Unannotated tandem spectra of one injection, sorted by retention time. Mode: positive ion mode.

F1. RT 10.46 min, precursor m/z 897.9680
strong (>30%): 589.516 591.532 601.515
medium (5-30%): 265.271 266.282 469.372 575.498 599.498 600.509 603.529 603.563 616.634 880.724 894.987

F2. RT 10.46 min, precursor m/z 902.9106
strong (>30%): 601.512 602.521 603.526 604.536 605.540 885.779
medium (5-30%): 577.514 578.519 579.523 599.501 600.505 607.554 628.536 629.539

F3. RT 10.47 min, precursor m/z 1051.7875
strong (>30%): 195.035 1051.773
medium (5-30%): 893.732 905.768 918.754 1000.801
weak (<5%): 116.967 477.232 893.781 906.759 918.813 931.783 1000.848 1015.557

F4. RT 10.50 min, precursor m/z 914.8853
strong (>30%): 601.518 615.533 617.549
medium (5-30%): 589.517 591.536 603.535 627.532 629.549 632.633 634.649 650.644 896.879 897.785 905.755

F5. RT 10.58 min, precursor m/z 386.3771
strong (>30%): 147.116 369.349
medium (5-30%): 83.090 109.105 175.140 247.236 259.244 259.261 287.271 369.375
weak (<5%): 95.084 105.071 133.103

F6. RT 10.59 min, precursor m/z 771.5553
strong (>30%): 343.191 771.549
medium (5-30%): 257.221 369.351
weak (<5%): 109.099 147.110 229.188

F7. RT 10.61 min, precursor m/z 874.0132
strong (>30%): 575.507 576.507 600.509 617.633 856.755
medium (5-30%): 264.272 265.272 574.484 577.526 599.507 602.526 603.531 616.619 859.766

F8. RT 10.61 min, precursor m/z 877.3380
strong (>30%): 577.518 603.533
medium (5-30%): 575.500 578.521 579.532
weak (<5%): 604.540

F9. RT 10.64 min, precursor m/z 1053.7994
strong (>30%): 195.037 1053.810
medium (5-30%): 184.075 1002.808
weak (<5%): 116.964

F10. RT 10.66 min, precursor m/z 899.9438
strong (>30%): 896.778
medium (5-30%): 578.504 600.503 602.528 616.621 625.517 626.514 882.763
weak (<5%): 591.551 604.541 896.859 896.915

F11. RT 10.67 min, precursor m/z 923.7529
strong (>30%): 907.770 923.742
medium (5-30%): 920.793
weak (<5%): 577.526 601.512 625.504 627.531

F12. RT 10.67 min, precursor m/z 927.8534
strong (>30%): 579.533 580.546 602.518 604.551 605.543 606.547 627.537 628.537 654.555
medium (5-30%): 203.180 341.303 625.528 626.519 629.547

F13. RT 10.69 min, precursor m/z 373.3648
strong (>30%): 357.060 373.368
medium (5-30%): 116.969 136.132 195.039 196.035 232.206 262.259 263.248 332.159
weak (<5%): 82.077 135.123

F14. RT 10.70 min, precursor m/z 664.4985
strong (>30%): 496.263 552.331 608.389 629.527
medium (5-30%): 369.362

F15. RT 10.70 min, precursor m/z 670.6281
strong (>30%): 370.352 371.361 372.361 670.626
medium (5-30%): 330.317 369.367 373.361
weak (<5%): 189.160

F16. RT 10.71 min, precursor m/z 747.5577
strong (>30%): 319.194 747.559
medium (5-30%): 369.350 379.217
weak (<5%): 119.088 135.118 147.117 161.136 215.188 217.195 229.196 273.260 287.278 379.283

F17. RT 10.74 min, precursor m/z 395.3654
strong (>30%): 201.043 395.365
medium (5-30%): 98.941 121.102 135.118 140.984 158.998 159.118 201.063 232.979 311.273
weak (<5%): 145.101 147.114 219.055

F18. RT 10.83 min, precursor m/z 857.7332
strong (>30%): 857.744
medium (5-30%): 195.035 441.372 443.381 762.502
weak (<5%): 116.970 165.090 177.092 179.105 323.096 591.442 774.533 827.652 845.659

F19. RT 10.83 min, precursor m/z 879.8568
strong (>30%): 577.516 578.520 579.531 580.534 605.547 606.552
weak (<5%): 862.789

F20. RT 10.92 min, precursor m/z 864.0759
strong (>30%): 563.539 564.542 589.554 590.557
medium (5-30%): 577.515 578.518 846.800
weak (<5%): 604.526

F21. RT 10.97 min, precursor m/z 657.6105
strong (>30%): 657.613
medium (5-30%): 289.271 310.048 369.349
weak (<5%): 147.117 151.150 257.220 281.010 309.034 309.045 327.053 592.374 592.403

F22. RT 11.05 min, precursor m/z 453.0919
strong (>30%): 217.016 259.065 453.092
weak (<5%): 258.256

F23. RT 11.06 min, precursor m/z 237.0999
strong (>30%): 116.968 195.036
medium (5-30%): 88.938 134.980
weak (<5%): 114.953 152.990

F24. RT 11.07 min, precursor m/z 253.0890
strong (>30%): 59.064 116.969 195.036
medium (5-30%): 134.979 253.089
weak (<5%): 88.938 114.954 152.992

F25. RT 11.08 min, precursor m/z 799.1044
strong (>30%): 217.018 411.047 605.074
medium (5-30%): 587.054 799.110
weak (<5%): 393.034

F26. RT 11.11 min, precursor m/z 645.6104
strong (>30%): 645.617
medium (5-30%): 277.273 369.354 450.970
weak (<5%): 57.075 495.463

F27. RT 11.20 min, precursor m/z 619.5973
strong (>30%): 619.601
weak (<5%): 133.101 195.040

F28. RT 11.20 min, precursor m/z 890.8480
strong (>30%): 591.576 593.584 617.582 890.835
medium (5-30%): 262.250 547.461 589.551 598.699 603.531 619.590 808.575 873.827
weak (<5%): 645.633 830.714

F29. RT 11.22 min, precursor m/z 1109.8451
strong (>30%): 1109.854
weak (<5%): 741.502 741.540 741.586 915.821 973.789 973.845 973.866 989.670 1049.634 1067.730 1074.602 1091.742 1106.271

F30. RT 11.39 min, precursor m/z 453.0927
strong (>30%): 217.018 259.065
medium (5-30%): 453.094

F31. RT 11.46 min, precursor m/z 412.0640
strong (>30%): 217.018 218.021

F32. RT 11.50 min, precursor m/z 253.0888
strong (>30%): 59.064 116.969 195.036
medium (5-30%): 134.978 253.089
weak (<5%): 114.954 152.989

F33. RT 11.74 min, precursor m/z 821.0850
strong (>30%): 239.000 393.036 433.027 609.045 626.995 627.051 803.068
medium (5-30%): 217.018 450.978 540.889
weak (<5%): 353.044 584.943

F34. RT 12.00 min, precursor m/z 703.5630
strong (>30%): 703.565
medium (5-30%): 184.072 615.474 685.550
weak (<5%): 195.099 247.128 315.194 317.209 335.220 509.303 563.438 614.462 614.477 632.479

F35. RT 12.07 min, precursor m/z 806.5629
strong (>30%): 806.566
medium (5-30%): 184.074 721.474 743.454 747.490
weak (<5%): 451.219 601.523 623.498 746.518 746.638 804.016

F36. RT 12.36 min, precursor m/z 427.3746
strong (>30%): 185.117 217.018 232.990 233.012 233.074
medium (5-30%): 146.876 195.037 239.005 259.063 262.981 324.905 344.985 427.378
weak (<5%): 203.125

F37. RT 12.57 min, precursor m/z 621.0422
strong (>30%): 427.011 603.028 621.038
medium (5-30%): 232.985 324.905 445.020
weak (<5%): 146.874

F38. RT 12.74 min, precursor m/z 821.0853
strong (>30%): 239.000 393.036 433.027 609.046 626.995 627.051 803.069
medium (5-30%): 217.018 450.976 540.889
weak (<5%): 584.947

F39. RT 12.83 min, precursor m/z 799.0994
strong (>30%): 217.018 411.046 605.074
medium (5-30%): 587.053 781.080 799.101

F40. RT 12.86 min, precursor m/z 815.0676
strong (>30%): 427.012 603.029 621.039 797.058 815.068
medium (5-30%): 324.908 445.024

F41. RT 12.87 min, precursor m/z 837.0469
strong (>30%): 448.992 643.016 819.039
medium (5-30%): 393.038 624.968 624.987 626.979 643.042 774.866 792.939 819.094
weak (<5%): 625.042 777.002 837.054

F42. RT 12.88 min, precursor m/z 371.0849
strong (>30%): 116.968 195.036
medium (5-30%): 184.856 268.949 310.997 329.007 353.047
weak (<5%): 134.979 295.001

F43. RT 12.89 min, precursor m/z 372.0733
strong (>30%): 116.968 195.036 196.040 330.012
medium (5-30%): 117.972 134.981 184.856 268.947 269.953 312.000 329.010 354.047
weak (<5%): 310.997

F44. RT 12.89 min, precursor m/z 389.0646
strong (>30%): 116.969 195.036
medium (5-30%): 371.054 389.064
weak (<5%): 134.979

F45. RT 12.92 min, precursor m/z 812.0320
strong (>30%): 618.003
medium (5-30%): 441.986 812.034
weak (<5%): 515.909

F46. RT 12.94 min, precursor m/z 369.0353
strong (>30%): 195.035 326.988 369.039
medium (5-30%): 116.971 132.964 157.000 193.028
weak (<5%): 108.925 114.950 193.013 308.981

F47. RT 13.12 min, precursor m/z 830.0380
strong (>30%): 618.005 812.034
medium (5-30%): 441.987 636.015
weak (<5%): 830.041

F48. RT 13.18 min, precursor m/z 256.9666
strong (>30%): 98.977 256.964
medium (5-30%): 112.925 154.932 174.940 214.961
weak (<5%): 54.994 173.131 198.959

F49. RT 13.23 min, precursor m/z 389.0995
strong (>30%): 116.969 195.036
medium (5-30%): 371.054
weak (<5%): 134.978

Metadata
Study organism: Homo sapiens/Rattus norvegicus
Method: QTOF positive mode
Study: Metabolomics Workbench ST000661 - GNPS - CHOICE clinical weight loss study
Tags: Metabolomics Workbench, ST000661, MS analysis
